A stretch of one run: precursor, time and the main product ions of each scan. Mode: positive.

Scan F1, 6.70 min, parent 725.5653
(362.278,999) / (361.274,782) / (364.263,563) / (365.266,481) / (584.514,477) / (485.283,74) / (707.518,63) / (484.284,45) / (203.178,44) / (266.286,44)

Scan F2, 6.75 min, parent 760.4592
(184.072,999) / (758.161,193) / (124.999,109) / (496.338,70) / (184.961,64) / (184.856,53) / (185.168,50) / (86.097,40) / (577.517,34) / (504.345,32)

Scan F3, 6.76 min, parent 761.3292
(184.073,999) / (185.075,365) / (759.157,132) / (125.000,61)

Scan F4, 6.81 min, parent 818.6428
(760.585,999) / (184.073,342) / (759.520,42)

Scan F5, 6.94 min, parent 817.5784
(817.583,999) / (184.073,113) / (800.591,63) / (506.352,55) / (526.325,36) / (502.341,36) / (506.373,33) / (675.442,33) / (758.534,31) / (812.617,30)

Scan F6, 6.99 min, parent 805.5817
(805.575,999) / (502.329,110) / (506.361,97) / (663.437,48) / (603.536,45) / (746.504,16) / (184.074,16) / (746.549,14) / (664.264,12) / (765.482,12)

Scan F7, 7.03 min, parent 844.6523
(786.600,999) / (844.648,270) / (184.073,119)

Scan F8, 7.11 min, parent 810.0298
(184.073,999) / (626.519,245) / (750.531,129) / (750.501,124) / (627.537,53) / (751.499,50) / (604.540,49) / (625.524,41) / (786.605,40) / (146.981,32)

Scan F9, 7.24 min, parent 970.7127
(970.719,999) / (628.603,649) / (952.702,404) / (952.730,201) / (610.591,143) / (952.757,117) / (790.653,103) / (628.644,97) / (917.704,67) / (264.262,51)

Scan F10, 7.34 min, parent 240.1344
(240.136,999) / (127.087,894) / (85.042,530) / (198.094,137) / (198.126,131) / (84.084,56) / (156.043,45) / (149.024,39) / (181.099,39) / (164.076,37)

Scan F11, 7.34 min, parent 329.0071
(98.985,999) / (329.006,809) / (252.997,409) / (174.992,372) / (251.002,190) / (176.989,189) / (312.160,33)

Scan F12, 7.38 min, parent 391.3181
(149.023,999) / (167.034,125) / (279.159,63)

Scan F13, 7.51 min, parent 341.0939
(341.092,999) / (251.055,42) / (215.029,39) / (281.210,15) / (233.029,13) / (166.079,11) / (165.071,11)

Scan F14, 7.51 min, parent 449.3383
(419.317,999) / (59.063,318) / (250.253,168) / (162.946,116) / (410.298,92) / (410.319,92) / (86.100,84) / (222.020,45)

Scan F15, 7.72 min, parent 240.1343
(240.136,999) / (127.087,662) / (85.041,369) / (198.097,103) / (149.027,70) / (84.086,50) / (198.129,47) / (223.127,43) / (198.112,34) / (114.033,30)

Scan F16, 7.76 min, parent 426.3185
(426.318,999) / (162.947,150) / (264.270,125) / (417.317,125) / (409.281,48) / (222.019,41) / (101.061,29) / (118.920,25) / (404.311,18) / (184.069,14)

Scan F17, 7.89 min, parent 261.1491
(98.976,999) / (140.004,431) / (99.977,301) / (159.030,237) / (201.120,188) / (158.996,157) / (141.000,131) / (160.013,119) / (160.038,112) / (201.067,110)

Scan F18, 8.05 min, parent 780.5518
(780.552,999) / (721.477,121) / (597.485,99) / (264.268,60) / (575.505,24) / (600.593,22) / (602.628,17) / (618.620,14) / (146.981,13) / (600.622,11)

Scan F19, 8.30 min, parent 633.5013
(633.508,999) / (264.269,335) / (265.272,252) / (615.626,89) / (283.284,58) / (615.642,46) / (282.281,45) / (631.608,32) / (252.270,30) / (265.293,18)

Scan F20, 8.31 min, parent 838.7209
(779.613,999) / (655.620,489) / (778.609,96) / (654.619,78) / (836.009,36)

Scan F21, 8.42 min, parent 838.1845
(779.610,999) / (778.609,608) / (654.616,440) / (655.619,381) / (838.181,64)

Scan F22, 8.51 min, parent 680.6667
(369.352,999) / (663.454,802) / (383.318,582) / (407.313,452) / (663.575,412) / (575.508,330) / (551.329,273) / (607.385,261) / (495.264,242) / (663.557,229)

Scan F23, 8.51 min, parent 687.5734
(687.575,999) / (369.353,476) / (319.232,125) / (301.224,63) / (669.571,41) / (287.286,30) / (147.119,25) / (669.531,25) / (187.145,20) / (201.169,19)

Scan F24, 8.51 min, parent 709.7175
(88.114,999) / (604.594,817) / (709.710,312)

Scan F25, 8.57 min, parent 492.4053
(102.128,999) / (492.407,575) / (475.295,421) / (363.170,332) / (307.109,162) / (419.245,102) / (251.046,90) / (475.409,89) / (475.324,77) / (149.022,51)

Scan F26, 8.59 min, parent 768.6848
(768.685,999) / (88.113,147) / (369.352,120) / (184.074,78) / (310.311,54) / (627.531,38) / (495.397,33) / (709.523,27) / (295.222,20) / (766.232,16)

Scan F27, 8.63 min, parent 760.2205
(760.219,999) / (184.075,298) / (505.109,80) / (281.051,73) / (283.052,37) / (341.018,35) / (431.098,34) / (282.055,33) / (429.083,30) / (417.030,25)

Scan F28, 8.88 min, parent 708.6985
(708.697,999) / (411.347,578) / (491.409,277) / (547.473,243) / (409.331,229) / (463.380,223) / (519.447,197) / (575.507,136) / (435.349,110) / (437.365,107)

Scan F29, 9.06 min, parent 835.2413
(835.240,999) / (776.603,124) / (355.067,94) / (652.606,82) / (818.688,78) / (184.073,64) / (357.066,61) / (356.073,60) / (523.481,46) / (506.113,41)

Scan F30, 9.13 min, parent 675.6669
(640.630,999) / (360.353,208) / (675.666,120)

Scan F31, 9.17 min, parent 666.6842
(370.355,999) / (648.668,903) / (371.359,755) / (369.351,448) / (649.579,204) / (367.336,123) / (368.337,113) / (368.393,84) / (631.541,78) / (148.119,69)

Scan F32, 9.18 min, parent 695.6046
(369.351,999) / (580.540,323) / (327.236,106) / (309.237,50) / (147.116,41) / (161.132,38) / (135.117,36) / (243.215,34) / (175.146,33)

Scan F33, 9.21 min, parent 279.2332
(149.024,999) / (98.976,862) / (159.033,544) / (201.045,403) / (279.234,293) / (158.998,230) / (219.091,186) / (219.054,109) / (205.088,70) / (173.050,58)

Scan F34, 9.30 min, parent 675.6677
(640.631,999) / (360.353,140) / (675.665,106)

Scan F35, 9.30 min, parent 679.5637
(661.675,999) / (369.356,301) / (264.272,210) / (644.646,128) / (265.272,90) / (679.557,86) / (311.215,45) / (662.564,39) / (293.195,35)

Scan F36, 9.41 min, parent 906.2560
(906.261,999) / (429.089,174) / (355.071,113) / (341.017,54) / (603.532,39) / (281.051,37) / (604.535,33) / (221.083,28) / (623.509,20) / (285.223,19)

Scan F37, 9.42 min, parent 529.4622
(529.464,999) / (235.171,110) / (219.173,101) / (487.455,53) / (165.049,31) / (487.482,31) / (203.110,30) / (417.350,23) / (179.110,22) / (399.331,22)

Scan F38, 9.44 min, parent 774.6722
(774.672,999) / (88.114,81) / (184.074,60) / (756.569,34) / (689.583,30) / (518.509,16) / (520.493,16) / (714.600,13) / (712.541,13) / (714.556,11)

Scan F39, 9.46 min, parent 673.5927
(673.594,999) / (369.353,825) / (305.248,115) / (367.337,105) / (147.117,67) / (299.274,32) / (193.201,29) / (205.201,28) / (135.117,27)

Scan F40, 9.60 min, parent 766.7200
(577.513,999) / (492.410,866) / (493.417,793) / (468.413,780) / (469.418,755) / (467.405,699) / (576.509,467) / (466.399,394) / (521.451,306) / (579.526,270)

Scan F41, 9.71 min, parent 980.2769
(980.281,999) / (963.737,273) / (429.094,117) / (503.106,86) / (355.074,67) / (281.053,57) / (822.644,31) / (963.784,30) / (341.018,27) / (655.522,27)

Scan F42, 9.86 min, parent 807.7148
(807.721,999) / (797.661,136) / (562.483,107) / (510.456,59) / (536.478,55) / (535.467,39) / (548.486,39) / (520.448,37) / (575.508,34) / (548.467,30)

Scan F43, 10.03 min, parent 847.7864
(550.491,999) / (576.507,913) / (548.476,747) / (574.492,701) / (602.522,605) / (549.487,587) / (575.502,480) / (547.473,424) / (830.730,354) / (573.487,342)

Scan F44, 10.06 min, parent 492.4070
(102.129,999) / (492.403,192) / (475.295,122) / (363.170,96) / (419.231,44) / (60.082,33) / (251.048,30)

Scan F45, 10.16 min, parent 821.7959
(548.477,999) / (524.477,924) / (576.509,872) / (547.474,536) / (523.474,528) / (522.462,405) / (550.493,374) / (575.505,368) / (521.458,229) / (578.524,190)

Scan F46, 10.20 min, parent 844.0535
(184.081,999) / (825.711,890) / (575.492,744) / (544.545,723) / (571.459,555) / (527.485,356) / (714.404,207) / (81.083,70)

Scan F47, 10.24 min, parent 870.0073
(549.482,999) / (852.835,622) / (587.513,344) / (509.446,321) / (851.694,207) / (575.480,170)

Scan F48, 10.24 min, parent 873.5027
(576.507,999) / (600.508,962) / (856.748,777) / (575.505,672) / (599.505,545) / (574.493,496) / (578.524,455) / (573.489,296) / (577.520,271) / (602.522,254)

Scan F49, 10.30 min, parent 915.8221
(915.812,999) / (611.878,899) / (612.887,837) / (613.887,300) / (610.881,227) / (898.766,82) / (59.063,54) / (602.539,35)

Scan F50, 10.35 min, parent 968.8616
(968.861,999) / (88.113,166) / (599.522,15) / (891.753,8) / (577.519,8) / (965.763,7) / (600.490,7) / (579.517,6)

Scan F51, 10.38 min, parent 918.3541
(918.354,999) / (613.892,938) / (614.898,130) / (612.886,119)

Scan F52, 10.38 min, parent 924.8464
(603.537,999) / (625.521,635) / (907.778,445) / (577.521,279) / (651.536,272) / (627.537,110) / (339.290,109) / (601.520,106) / (287.238,75) / (623.500,75)

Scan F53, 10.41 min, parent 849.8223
(576.508,999) / (552.508,592) / (575.504,563) / (550.492,421) / (551.505,343) / (578.523,330) / (549.489,248) / (577.520,166) / (604.539,130) / (832.747,57)

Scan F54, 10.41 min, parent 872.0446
(854.734,999) / (854.780,484) / (601.523,449) / (576.555,117) / (853.755,107) / (854.689,71)

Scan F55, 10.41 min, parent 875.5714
(602.522,999) / (576.506,868) / (578.521,823) / (601.519,685) / (575.503,674) / (577.518,627) / (858.763,421) / (604.536,205) / (603.537,97) / (840.749,80)

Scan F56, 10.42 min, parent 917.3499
(917.347,999) / (612.886,923) / (613.893,678) / (611.881,150) / (614.896,99)

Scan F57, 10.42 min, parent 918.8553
(613.893,999) / (614.897,790) / (612.887,97) / (918.859,85) / (615.899,66)

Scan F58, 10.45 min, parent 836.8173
(563.505,999) / (537.489,869) / (577.520,744) / (551.505,222) / (549.489,185) / (591.535,135) / (565.520,90) / (535.474,44) / (819.745,39)

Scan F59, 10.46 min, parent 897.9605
(616.611,999) / (615.477,416) / (266.275,328) / (598.607,246) / (265.274,246) / (597.478,246) / (551.498,236) / (264.266,218) / (897.947,201) / (895.851,201)

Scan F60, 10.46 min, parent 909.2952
(909.301,999) / (905.754,222) / (605.846,134) / (604.834,129) / (607.849,106) / (606.852,100) / (608.868,79) / (611.891,64) / (609.871,54) / (613.896,52)

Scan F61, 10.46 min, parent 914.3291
(914.327,999) / (610.872,334) / (609.868,277) / (611.880,221) / (612.883,127) / (613.894,46) / (608.857,22) / (911.407,12)

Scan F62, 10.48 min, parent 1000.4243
(1000.427,999) / (931.791,102) / (102.128,75) / (102.091,72) / (577.542,45) / (602.527,37) / (100.117,26) / (144.106,18) / (958.846,12) / (918.276,11)

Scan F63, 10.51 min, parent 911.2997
(883.762,999) / (610.849,531) / (829.720,507) / (607.860,378) / (628.547,344) / (608.877,339) / (609.876,316) / (606.854,315) / (607.838,282) / (832.501,264)

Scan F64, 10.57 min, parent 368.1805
(333.285,999) / (101.058,917) / (157.106,915) / (255.201,874) / (228.185,827) / (368.175,700) / (147.121,664) / (79.078,649) / (60.045,565) / (199.963,516)

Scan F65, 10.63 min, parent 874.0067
(576.501,999) / (591.532,982) / (856.739,775) / (601.521,649) / (600.529,619) / (574.593,519) / (575.510,458) / (577.545,405) / (617.559,299) / (313.265,298)

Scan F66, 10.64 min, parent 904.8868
(605.543,999) / (604.540,883) / (603.532,639) / (607.559,370) / (602.525,364) / (606.556,322) / (887.802,216) / (601.522,109) / (631.562,103) / (630.555,65)

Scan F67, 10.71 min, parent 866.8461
(579.534,999) / (593.544,309) / (567.526,194) / (592.541,173) / (566.527,173) / (578.522,135) / (565.519,119) / (551.505,83) / (607.559,52) / (591.537,48)

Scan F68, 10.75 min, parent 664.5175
(629.534,999) / (369.352,904) / (496.266,179) / (608.378,162) / (370.346,141) / (377.244,114) / (647.551,112) / (277.202,97) / (552.339,69) / (245.263,46)

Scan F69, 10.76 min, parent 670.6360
(371.359,999) / (670.633,819) / (370.358,687) / (372.362,671) / (373.365,250) / (369.350,175) / (148.122,36) / (163.137,35) / (190.164,32) / (217.188,30)

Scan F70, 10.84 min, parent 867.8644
(580.539,999) / (579.536,709) / (566.524,36) / (594.555,30)

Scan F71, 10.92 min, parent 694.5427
(397.384,999) / (579.533,271) / (369.351,71) / (694.540,48)

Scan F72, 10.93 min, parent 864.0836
(590.557,999) / (564.540,987) / (589.555,483) / (563.540,426) / (578.524,318) / (846.810,251) / (577.527,160) / (604.537,128) / (846.848,99) / (846.777,87)

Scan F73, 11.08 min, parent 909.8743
(909.868,999) / (608.572,164) / (636.602,125) / (580.542,115) / (607.563,94) / (579.537,70) / (635.596,35) / (610.582,22) / (606.560,15) / (609.582,13)

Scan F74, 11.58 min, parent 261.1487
(98.975,999) / (99.979,302) / (160.036,295) / (159.031,294) / (201.062,291) / (140.001,257) / (242.975,213) / (141.038,177) / (158.994,161) / (141.001,159)

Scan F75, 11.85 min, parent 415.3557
(415.358,999) / (151.075,416) / (177.090,146) / (191.107,112) / (205.123,83) / (355.073,47) / (88.112,44) / (303.150,42) / (295.199,39) / (355.110,38)

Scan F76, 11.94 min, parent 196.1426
(113.951,999) / (154.978,944) / (196.144,682) / (154.098,373) / (112.051,358) / (69.963,140) / (71.942,104) / (154.058,56) / (179.107,43) / (54.940,34)

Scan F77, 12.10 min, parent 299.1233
(187.002,999) / (130.939,924) / (243.063,371) / (96.951,188) / (153.014,80) / (88.113,57) / (240.128,52) / (238.995,52) / (238.927,50) / (57.075,36)

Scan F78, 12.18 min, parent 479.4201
(88.113,999) / (89.116,226)

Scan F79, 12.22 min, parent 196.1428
(113.951,999) / (154.977,831) / (196.145,689) / (154.098,410) / (112.050,349) / (69.962,122) / (71.942,86) / (131.961,76) / (179.111,55) / (95.023,51)

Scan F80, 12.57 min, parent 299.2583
(187.001,999) / (130.938,852) / (243.064,394) / (96.952,168) / (153.014,70) / (281.253,53) / (257.132,41) / (238.932,35) / (57.072,33)

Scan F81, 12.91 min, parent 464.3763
(464.373,999) / (447.118,565) / (74.098,531) / (343.017,460) / (431.086,402) / (341.018,151) / (207.034,110) / (429.105,79) / (88.112,56) / (147.066,53)

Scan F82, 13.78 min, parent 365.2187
(365.215,999) / (203.052,281) / (264.134,195) / (180.079,125) / (305.241,108) / (84.084,103) / (185.039,95) / (263.020,94) / (281.194,91) / (222.087,87)

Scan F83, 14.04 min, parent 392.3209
(149.023,999) / (150.026,518) / (167.034,119) / (280.163,70) / (168.037,62) / (279.159,36) / (71.088,34)

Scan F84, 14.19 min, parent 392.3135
(149.023,999) / (150.026,514) / (167.033,113) / (280.163,66) / (168.037,63) / (279.160,35) / (71.087,32)

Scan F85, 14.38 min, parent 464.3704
(464.373,999) / (447.118,906) / (74.098,732) / (343.016,631) / (431.087,445) / (341.017,214) / (223.062,136) / (429.367,116) / (429.087,109) / (147.063,85)

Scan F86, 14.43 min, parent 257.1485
(173.128,999) / (131.081,332) / (257.151,270) / (215.139,184) / (89.035,131) / (240.135,83) / (197.127,52) / (102.091,48) / (98.977,39) / (155.975,38)

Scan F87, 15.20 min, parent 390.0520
(355.284,999) / (355.070,687) / (346.024,288) / (373.319,213) / (266.994,180) / (312.929,176) / (329.956,160) / (294.915,152) / (128.954,150) / (264.021,144)

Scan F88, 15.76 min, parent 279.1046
(98.976,999) / (149.023,742) / (159.033,644) / (158.996,370) / (201.046,292) / (219.090,183) / (219.055,153) / (205.086,63) / (121.029,35)

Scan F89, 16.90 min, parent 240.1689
(127.087,999) / (85.041,535) / (198.088,103) / (198.124,78) / (180.980,70) / (149.022,59) / (84.081,33) / (156.077,30)

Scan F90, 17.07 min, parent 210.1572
(210.160,999) / (126.065,621) / (168.114,430) / (193.143,167) / (59.051,122) / (168.076,88) / (151.087,74) / (150.026,74) / (117.093,69) / (109.043,63)

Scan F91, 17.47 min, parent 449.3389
(59.063,999) / (102.128,36) / (366.156,33)

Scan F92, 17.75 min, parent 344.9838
(262.982,999) / (344.985,887) / (104.993,214) / (328.082,209) / (181.015,125) / (328.011,56) / (180.978,35)

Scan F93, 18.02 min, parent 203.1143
(82.999,999) / (143.055,859) / (101.009,699) / (203.112,298) / (102.093,155) / (143.019,106) / (161.094,54) / (60.046,53) / (143.033,41) / (111.004,41)

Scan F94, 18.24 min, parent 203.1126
(82.999,999) / (143.056,721) / (101.009,714) / (203.112,287) / (102.091,141) / (143.020,119) / (161.967,55) / (161.064,54) / (111.004,45) / (102.956,44)

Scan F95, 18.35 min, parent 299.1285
(187.001,999) / (130.939,672) / (299.127,613) / (243.064,340) / (96.953,155) / (216.949,145) / (196.919,93) / (240.952,92) / (280.919,87) / (180.976,80)

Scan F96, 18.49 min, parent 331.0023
(98.985,999) / (331.002,937) / (252.997,424) / (176.989,397) / (314.145,321) / (254.997,241) / (174.992,221) / (149.023,206) / (91.055,190) / (150.026,136)

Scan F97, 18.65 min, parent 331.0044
(98.985,999) / (331.004,999) / (176.990,436) / (252.999,398) / (314.145,305) / (149.024,259) / (91.055,224) / (174.991,210) / (150.026,194) / (254.994,182)

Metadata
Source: Homo sapiens
Material: plasma
Data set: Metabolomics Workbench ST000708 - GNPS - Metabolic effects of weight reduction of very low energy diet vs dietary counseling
